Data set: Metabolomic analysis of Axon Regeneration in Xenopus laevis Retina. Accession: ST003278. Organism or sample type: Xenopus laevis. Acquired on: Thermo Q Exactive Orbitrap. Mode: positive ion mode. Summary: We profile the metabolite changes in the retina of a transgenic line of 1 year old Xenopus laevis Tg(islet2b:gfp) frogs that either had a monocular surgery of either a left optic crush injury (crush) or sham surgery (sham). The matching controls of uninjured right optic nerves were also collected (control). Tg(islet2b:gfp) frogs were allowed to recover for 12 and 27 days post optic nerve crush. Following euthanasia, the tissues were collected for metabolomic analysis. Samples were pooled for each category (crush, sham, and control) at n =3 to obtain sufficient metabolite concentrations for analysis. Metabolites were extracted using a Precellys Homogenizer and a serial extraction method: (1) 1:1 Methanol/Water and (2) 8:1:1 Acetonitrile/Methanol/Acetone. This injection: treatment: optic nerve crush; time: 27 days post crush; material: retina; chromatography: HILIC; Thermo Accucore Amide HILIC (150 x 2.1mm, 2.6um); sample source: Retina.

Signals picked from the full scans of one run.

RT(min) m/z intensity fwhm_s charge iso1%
2.38 557.178 2.6e5 4 - -
2.38 417.208 2.6e5 4 - -
2.38 159.112 2.5e5 5 - -
2.38 322.294 2.5e5 12 - -
2.38 193.133 2.5e5 4 - -
2.38 408.244 2.5e5 6 - -
2.38 564.357 2.4e5 4 - -
2.38 212.200 2.4e5 5 - -
2.38 186.185 2.4e5 6 - -
2.38 659.351 2.4e5 4 - -
2.38 525.286 2.4e5 4 - -
2.38 110.071 2.4e5 10 - -
2.38 116.143 2.4e5 7 - -
2.38 183.162 2.4e5 4 - -
2.38 560.413 2.3e5 4 - -
2.38 602.234 2.3e5 4 - -
2.38 155.117 2.3e5 4 - -
2.38 796.539 2.3e5 4 - -
2.38 340.393 2.3e5 4 - -
2.38 174.185 2.3e5 4 - -
2.38 403.192 2.2e5 4 - -
2.38 136.112 2.2e5 8 - -
2.38 336.310 2.2e5 7 - -
2.38 128.143 2.2e5 7 - -
2.38 206.102 2.2e5 5 - -
2.38 460.310 2.2e5 4 - -
2.38 389.249 2.2e5 4 - -
2.38 669.416 2.1e5 4 - -
2.38 380.213 2.1e5 4 - -
2.38 594.375 2.1e5 6 - -
2.38 278.232 2.1e5 4 - -
2.49 326.377 2.2e6 4 1 20
2.49 576.409 2.2e6 4 1 36
2.49 313.197 2.1e6 4 1 13
2.49 318.278 2.1e6 4 1 18
2.49 196.205 2.1e6 4 1 14
2.49 132.003 2.0e6 4 - -
2.49 130.159 2.0e6 4 - -
2.49 111.092 1.8e6 4 - -
2.49 301.074 1.8e6 7 - -
2.49 240.180 1.8e6 4 - -
2.49 328.232 1.8e6 4 1 11
2.49 127.123 1.8e6 5 - -
2.49 296.294 1.8e6 4 - -
2.49 365.156 1.7e6 4 - -
2.49 195.122 1.7e6 6 - -
2.49 173.078 1.7e6 6 - -
2.49 610.370 1.7e6 4 1 30
2.49 153.138 1.7e6 5 - -
2.49 69.045 1.7e6 4 - -
2.49 208.117 1.7e6 4 - -
2.49 620.435 1.7e6 4 1 39
2.49 270.278 1.6e6 4 - -
2.49 182.190 1.6e6 4 - -
2.49 488.356 1.6e6 4 1 29
2.49 342.336 1.6e6 5 - -
2.49 566.344 1.5e6 4 1 34
2.49 312.289 1.5e6 4 1 19
2.49 212.149 1.5e6 4 - -
2.49 321.130 1.5e6 4 1 29
2.49 146.980 1.5e6 5 - -
2.49 371.091 1.5e6 4 1 32
2.49 314.304 1.5e6 5 - -
2.49 393.208 1.4e6 4 1 16
2.49 242.283 1.4e6 4 - -
2.49 409.182 1.4e6 4 - -
2.49 476.305 1.4e6 4 1 22
2.49 664.461 1.3e6 4 1 33
2.49 597.338 1.3e6 4 1 38
2.49 233.078 1.3e6 4 - -
2.49 160.133 1.3e6 5 - -
2.49 654.396 1.3e6 4 1 41
2.49 277.104 1.3e6 4 - -
2.49 313.320 1.3e6 4 1 16
2.49 251.185 1.2e6 4 - -
2.49 195.149 1.2e6 4 - -
2.49 493.312 1.2e6 4 1 20
2.49 285.289 1.2e6 4 - -
2.49 368.424 1.1e6 4 1 26
2.49 348.325 1.1e6 4 1 29
2.49 444.330 1.1e6 4 1 22
2.49 271.274 1.1e6 4 - -
2.49 366.291 1.1e6 4 - -
2.49 587.273 1.0e6 5 - -
2.49 553.312 1.0e6 6 - -
2.49 121.974 1.0e6 4 - -
2.49 255.156 1.0e6 6 - -
2.49 522.318 1.0e6 4 1 32
2.49 123.079 1.0e6 4 - -
2.49 308.242 1.0e6 4 1 25
2.49 631.299 1.0e6 6 - -
2.49 114.128 1.0e6 4 - -
2.49 91.054 1.0e6 4 - -
2.49 330.314 9.9e5 6 - -
2.49 641.364 9.8e5 4 - -
2.49 95.061 9.7e5 4 - -
2.49 708.487 9.5e5 4 1 32
2.49 449.286 9.4e5 4 - -
2.49 100.112 9.4e5 4 - -
2.49 338.260 9.3e5 4 1 22
2.49 129.138 9.3e5 5 - -
2.49 698.422 9.2e5 4 1 36
2.49 158.154 9.1e5 4 - -
2.49 387.086 9.1e5 4 1 23
2.49 228.231 9.0e5 6 - -
2.49 172.169 8.8e5 6 - -
2.49 296.242 8.8e5 4 - -
2.49 270.315 8.5e5 4 - -
2.49 148.096 8.5e5 6 - -
2.49 239.148 8.4e5 6 - -
2.49 453.208 8.4e5 5 - -
2.49 299.305 8.3e5 4 - -
2.49 520.331 8.2e5 4 - -
2.49 405.052 8.2e5 5 - -
2.49 543.247 7.9e5 6 - -
2.49 141.102 7.9e5 7 - -
2.49 302.283 7.9e5 6 - -
2.49 258.278 7.8e5 4 - -
2.49 537.338 7.8e5 4 - -
2.49 312.361 7.7e5 4 - -
2.49 336.273 7.7e5 4 - -
2.49 685.390 7.7e5 5 - -
2.49 527.273 7.7e5 4 - -
2.49 437.234 7.7e5 4 - -
2.49 285.327 7.6e5 4 - -
2.49 372.258 7.5e5 4 - -
2.49 509.286 7.5e5 6 - -
2.49 254.283 7.3e5 6 - -
2.49 277.077 7.0e5 6 - -
2.49 675.325 7.0e5 6 - -
2.49 478.291 7.0e5 4 - -
2.49 155.154 6.9e5 6 - -
2.49 483.247 6.9e5 5 - -
2.49 374.340 6.8e5 4 - -
2.49 280.299 6.5e5 6 - -
2.49 350.166 6.5e5 5 - -
2.49 250.201 6.5e5 4 - -
2.49 391.192 6.4e5 4 - -
2.49 347.130 6.4e5 5 - -
2.49 495.089 6.3e5 4 - -
2.49 497.234 6.3e5 6 - -
2.49 193.133 6.2e5 6 - -
2.49 108.081 6.1e5 6 - -
2.49 144.138 6.1e5 6 - -
2.49 240.966 5.8e5 7 - -
2.49 174.148 5.7e5 9 - -
2.49 368.351 5.6e5 6 - -
2.49 472.362 5.5e5 4 - -
2.49 425.286 5.5e5 6 - -
2.49 97.076 5.5e5 4 - -
2.49 272.294 5.4e5 6 - -
2.49 200.200 5.4e5 8 - -
2.49 155.117 5.4e5 5 - -
2.49 581.364 5.4e5 5 - -
2.49 416.284 5.3e5 4 - -
2.49 625.390 5.3e5 4 - -
2.49 571.299 5.2e5 4 - -
2.49 719.351 5.1e5 6 - -
2.49 159.112 5.1e5 6 - -
2.49 71.082 5.0e5 4 - -
2.49 481.260 5.0e5 4 - -
2.49 222.169 5.0e5 4 - -
2.49 511.084 5.0e5 5 - -
2.49 340.320 5.0e5 7 - -
2.49 206.102 5.0e5 6 - -
2.49 268.211 4.6e5 5 - -
2.49 214.216 4.6e5 6 - -
2.49 202.180 4.6e5 8 - -
2.49 317.048 4.6e5 7 - -
2.49 117.102 4.5e5 7 - -
2.49 479.094 4.4e5 6 - -
2.49 557.178 4.4e5 5 - -
2.49 742.448 4.3e5 4 - -
2.49 368.288 4.3e5 6 - -
2.49 329.192 4.2e5 8 - -
2.49 434.266 4.2e5 5 - -
2.49 165.138 4.2e5 5 - -
2.49 589.270 4.1e5 5 - -
2.49 400.304 4.0e5 5 - -
2.49 242.247 4.0e5 7 - -
2.49 516.388 3.9e5 4 - -
2.49 271.151 3.9e5 6 - -
2.49 564.357 3.9e5 4 - -
2.49 259.114 3.9e5 5 - -
2.49 276.268 3.8e5 4 - -
2.49 303.141 3.8e5 12 - -
2.49 101.108 3.8e5 6 - -
2.49 289.140 3.8e5 5 - -
2.49 179.035 3.7e5 6 - -
2.49 506.323 3.7e5 4 - -
2.49 541.260 3.6e5 6 - -
2.49 230.247 3.6e5 6 - -
2.49 752.513 3.6e5 4 1 58
2.49 786.474 3.6e5 4 - -
2.49 428.336 3.6e5 6 - -
2.49 81.988 3.5e5 7 - -
2.49 174.185 3.5e5 8 - -
2.49 115.123 3.5e5 4 - -
2.49 615.325 3.5e5 5 - -
2.49 200.237 3.4e5 9 - -
2.49 162.127 3.4e5 4 - -
2.49 499.221 3.3e5 6 - -
2.49 82.053 3.3e5 6 - -
2.49 210.133 3.3e5 9 - -
2.49 462.296 3.3e5 6 - -
2.49 340.393 3.1e5 4 - -
2.49 252.143 3.1e5 5 - -
2.49 659.351 3.0e5 4 - -
2.49 212.200 2.9e5 6 - -
2.49 703.377 2.9e5 7 - -
2.49 340.356 2.9e5 6 - -
2.49 209.201 2.9e5 7 - -
2.49 240.268 2.9e5 9 - -
2.49 91.054 2.9e5 4 - -
2.49 407.048 2.8e5 12 - -
2.49 85.076 2.8e5 7 - -
2.49 389.250 2.8e5 6 - -
2.49 536.363 2.8e5 6 - -
2.49 280.190 2.8e5 6 - -
2.49 129.102 2.7e5 7 - -
2.49 525.286 2.7e5 6 - -
2.49 371.239 2.7e5 5 - -
2.49 169.133 2.7e5 13 - -
2.49 354.284 2.6e5 4 - -
2.49 403.192 2.6e5 5 - -
2.49 171.149 2.5e5 8 - -
2.49 90.092 2.5e5 4 - -
2.49 285.209 2.5e5 4 - -
2.49 342.211 2.5e5 6 - -
2.49 114.066 2.5e5 4 - -
2.49 181.169 2.4e5 5 - -
2.49 669.416 2.4e5 6 - -
2.49 295.087 2.3e5 4 - -
2.49 590.424 2.3e5 4 - -
2.49 560.414 2.3e5 5 - -
2.49 286.309 2.2e5 7 - -
2.49 380.213 2.2e5 6 - -
2.49 334.286 2.2e5 5 - -
2.49 460.310 2.2e5 4 - -
2.49 550.349 2.1e5 5 - -
2.49 796.540 2.1e5 4 - -
2.49 608.383 2.1e5 5 - -
2.49 417.208 2.0e5 6 - -
2.49 474.290 2.0e5 5 - -
2.56 372.258 2.6e5 7 - -
2.61 324.150 1.8e6 6 1 23
2.61 79.990 1.7e6 4 - -
2.61 360.361 1.6e6 4 1 24
2.61 300.325 1.5e6 4 1 21
2.61 105.110 1.5e6 4 - -
2.61 263.088 1.4e6 4 1 21
2.61 318.291 1.3e6 4 1 21
2.61 337.145 1.3e6 4 - -
2.61 282.315 1.2e6 4 1 16
2.61 167.154 1.1e6 4 - -
2.61 87.100 1.1e6 4 - -
2.61 233.200 1.0e6 6 1 20
2.61 300.201 9.5e5 7 - -
2.61 125.107 9.4e5 4 - -
2.61 217.104 8.4e5 4 - -
2.61 346.309 7.8e5 4 1 22
2.61 273.166 7.3e5 4 - -
2.61 305.156 6.8e5 6 - -
2.61 69.045 6.6e5 4 - -
2.61 261.130 6.3e5 4 - -
2.61 277.113 5.8e5 6 - -
2.61 118.086 5.4e5 4 - -
2.61 228.268 5.3e5 4 - -
2.61 139.123 5.2e5 7 - -
2.61 132.102 4.9e5 4 - -
2.61 203.175 4.9e5 4 - -
2.61 95.061 4.4e5 4 - -
2.61 118.123 4.4e5 4 - -
2.61 87.092 4.3e5 4 - -
2.61 141.138 4.3e5 7 - -
2.61 326.377 4.2e5 4 - -
2.61 240.180 4.2e5 7 - -
2.61 522.317 4.1e5 4 - -
2.61 81.045 4.0e5 4 - -
2.61 132.003 3.7e5 4 - -
2.61 111.092 3.6e5 4 - -
2.61 331.208 3.5e5 6 - -
2.61 371.091 3.5e5 4 - -
2.61 318.278 3.4e5 7 - -
2.61 123.079 3.4e5 4 - -
2.61 100.112 3.2e5 5 - -
2.61 130.159 3.1e5 6 - -
2.61 212.149 3.1e5 6 - -
2.61 708.486 3.0e5 6 - -
2.61 313.320 3.0e5 4 - -
2.61 312.288 2.9e5 5 - -
2.61 365.156 2.9e5 5 - -
2.61 368.424 2.8e5 6 - -
2.61 97.076 2.8e5 4 - -
2.61 296.242 2.7e5 8 - -
2.61 285.327 2.7e5 4 - -
2.61 270.278 2.7e5 4 - -
2.61 641.364 2.7e5 5 - -
2.61 296.294 2.7e5 4 - -
2.61 597.338 2.7e5 5 - -
2.61 155.144 2.6e5 4 - -
2.61 493.312 2.6e5 4 - -
2.61 242.283 2.5e5 4 - -
2.61 520.331 2.4e5 7 - -
2.61 527.273 2.4e5 4 - -
2.61 195.149 2.4e5 5 - -
2.61 285.289 2.4e5 4 - -
2.61 116.107 2.4e5 4 - -
2.61 366.291 2.3e5 6 - -
2.61 321.130 2.3e5 5 - -
2.61 533.386 2.3e5 6 - -
2.61 338.260 2.2e5 6 - -
2.61 271.274 2.2e5 4 - -
2.61 114.128 2.1e5 4 - -
2.61 277.104 2.0e5 5 - -
2.61 387.086 2.0e5 6 - -
2.61 299.305 2.0e5 5 - -
2.70 87.092 1.9e6 3 - -
2.70 318.278 1.6e6 3 1 28
2.70 664.461 1.5e6 3 1 31
2.70 95.061 1.4e6 3 - -
2.70 81.045 1.4e6 3 - -
2.70 116.107 1.2e6 5 - -
2.70 597.338 1.1e6 3 - -
2.70 312.289 1.1e6 4 1 22
2.70 132.003 1.1e6 5 - -
2.70 372.258 1.1e6 3 - -
2.70 123.079 1.1e6 3 - -
2.70 493.312 9.9e5 4 1 35
2.70 553.312 9.8e5 3 - -
2.70 127.123 8.5e5 4 - -
2.70 405.052 6.8e5 4 - -
2.70 336.273 6.7e5 4 - -
2.70 121.016 6.6e5 3 - -
2.70 675.325 6.3e5 5 - -
2.70 233.078 6.0e5 5 - -
2.70 543.247 5.9e5 4 - -
2.70 581.364 5.7e5 4 - -
2.70 497.234 4.9e5 5 - -
2.70 564.357 4.8e5 4 - -
2.70 272.294 4.6e5 5 - -
2.70 108.081 4.3e5 9 - -
2.70 347.130 4.2e5 5 - -
2.70 350.166 4.0e5 5 - -
2.70 158.153 4.0e5 5 - -
2.70 277.077 3.9e5 5 - -
2.70 516.388 3.9e5 4 - -
2.70 400.304 3.8e5 4 - -
2.70 571.299 3.8e5 5 - -
2.70 228.231 3.6e5 4 - -
2.70 82.053 3.5e5 5 - -
2.70 340.393 3.1e5 4 - -
2.70 460.310 3.0e5 4 - -
2.70 334.286 3.0e5 4 - -
2.70 615.324 2.8e5 4 - -
2.70 441.175 2.7e5 9 - -
2.71 139.123 2.2e6 3 - -
2.71 228.268 2.2e6 3 1 18
2.71 118.086 2.1e6 4 - -
2.71 349.182 2.1e6 3 1 16
2.71 620.435 2.0e6 3 1 39
2.71 118.123 1.9e6 4 - -
2.71 141.138 1.8e6 4 - -
2.71 69.045 1.7e6 3 - -
2.71 203.175 1.7e6 5 - -
2.71 331.208 1.7e6 3 - -
2.71 326.377 1.7e6 3 1 21
2.71 313.197 1.6e6 4 1 18
2.71 196.205 1.6e6 4 - -
2.71 488.356 1.5e6 3 1 38
2.71 566.344 1.5e6 3 1 41
2.71 328.232 1.5e6 3 - -
2.71 476.305 1.5e6 3 1 28
2.71 111.092 1.4e6 3 - -
2.71 393.208 1.4e6 3 1 16
2.71 610.370 1.4e6 4 1 39
2.71 155.144 1.3e6 4 - -
2.71 296.294 1.3e6 4 - -
2.71 371.091 1.3e6 3 - -
2.71 365.156 1.3e6 5 - -
2.71 314.304 1.3e6 4 - -
2.71 144.982 1.3e6 5 - -
2.71 130.159 1.3e6 3 - -
2.71 270.278 1.3e6 4 - -
2.71 313.320 1.2e6 4 - -
2.71 208.117 1.2e6 4 - -
2.71 654.396 1.2e6 4 1 39
2.71 708.487 1.2e6 4 1 34
2.71 368.424 1.2e6 4 1 30
2.71 348.325 1.1e6 4 1 15
2.71 342.336 1.1e6 5 - -
2.71 308.242 1.1e6 4 - -
2.71 215.125 1.1e6 5 - -
2.71 522.318 1.0e6 4 - -
2.71 240.180 1.0e6 4 - -
2.71 119.118 1.0e6 5 - -
2.71 520.331 1.0e6 3 1 23
2.71 321.130 9.9e5 5 - -
2.71 409.182 9.8e5 4 - -
2.71 285.289 9.8e5 4 1 26
